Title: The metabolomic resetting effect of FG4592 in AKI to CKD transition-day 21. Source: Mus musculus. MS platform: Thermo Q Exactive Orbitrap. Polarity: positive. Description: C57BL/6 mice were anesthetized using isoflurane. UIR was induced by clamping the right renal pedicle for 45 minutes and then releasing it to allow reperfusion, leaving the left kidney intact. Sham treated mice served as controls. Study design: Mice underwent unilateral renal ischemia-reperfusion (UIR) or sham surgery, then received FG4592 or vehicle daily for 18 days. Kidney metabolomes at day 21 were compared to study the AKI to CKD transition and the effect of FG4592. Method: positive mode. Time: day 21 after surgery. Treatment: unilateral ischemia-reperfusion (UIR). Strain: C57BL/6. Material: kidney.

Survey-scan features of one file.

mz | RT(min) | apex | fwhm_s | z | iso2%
167.1 | 1.66 | 4.2e5 | 12 | - | -
255.1 | 1.66 | 2.6e5 | 14 | - | -
169.1 | 1.66 | 2.3e5 | 18 | - | -
152.1 | 1.68 | 3.5e6 | 8 | - | -
146.1 | 1.68 | 2.8e6 | 13 | - | -
244.1 | 1.68 | 2.1e6 | 9 | 1 | -
365.2 | 1.68 | 1.8e6 | 4 | 1 | 29
263.1 | 1.68 | 1.5e6 | 13 | - | -
218.1 | 1.68 | 1.2e6 | 5 | - | -
321.2 | 1.68 | 1.1e6 | 7 | - | -
147.1 | 1.68 | 1.0e6 | 12 | - | -
224.1 | 1.68 | 9.7e5 | 7 | - | -
265.2 | 1.68 | 9.2e5 | 7 | - | -
111.1 | 1.68 | 8.9e5 | 14 | - | -
222.1 | 1.68 | 8.6e5 | 4 | - | -
112.1 | 1.68 | 8.3e5 | 10 | - | -
140.0 | 1.68 | 6.3e5 | 17 | - | -
151.1 | 1.68 | 6.1e5 | 5 | - | -
301.1 | 1.68 | 5.3e5 | 12 | - | -
195.1 | 1.68 | 4.3e5 | 7 | - | -
125.1 | 1.68 | 4.2e5 | 14 | - | -
182.1 | 1.68 | 4.2e5 | 5 | - | -
200.1 | 1.68 | 4.2e5 | 7 | - | -
156.1 | 1.68 | 4.1e5 | 20 | - | -
120.1 | 1.68 | 3.7e5 | 24 | - | -
115.1 | 1.68 | 3.2e5 | 12 | - | -
88.0 | 1.71 | 3.9e6 | 5 | - | -
136.0 | 1.71 | 2.1e6 | 5 | - | -
139.1 | 1.71 | 1.9e6 | 5 | - | -
114.1 | 1.71 | 1.8e6 | 5 | - | -
288.2 | 1.71 | 1.4e6 | 7 | - | -
261.2 | 1.71 | 1.4e6 | 4 | - | -
171.1 | 1.71 | 1.3e6 | 7 | - | -
147.1 | 1.71 | 8.6e5 | 5 | - | -
257.1 | 1.71 | 8.1e5 | 8 | - | -
306.1 | 1.71 | 7.2e5 | 5 | - | -
276.1 | 1.71 | 6.8e5 | 8 | - | -
245.2 | 1.71 | 6.7e5 | 9 | - | -
172.1 | 1.71 | 6.1e5 | 5 | - | -
223.1 | 1.71 | 5.0e5 | 19 | - | -
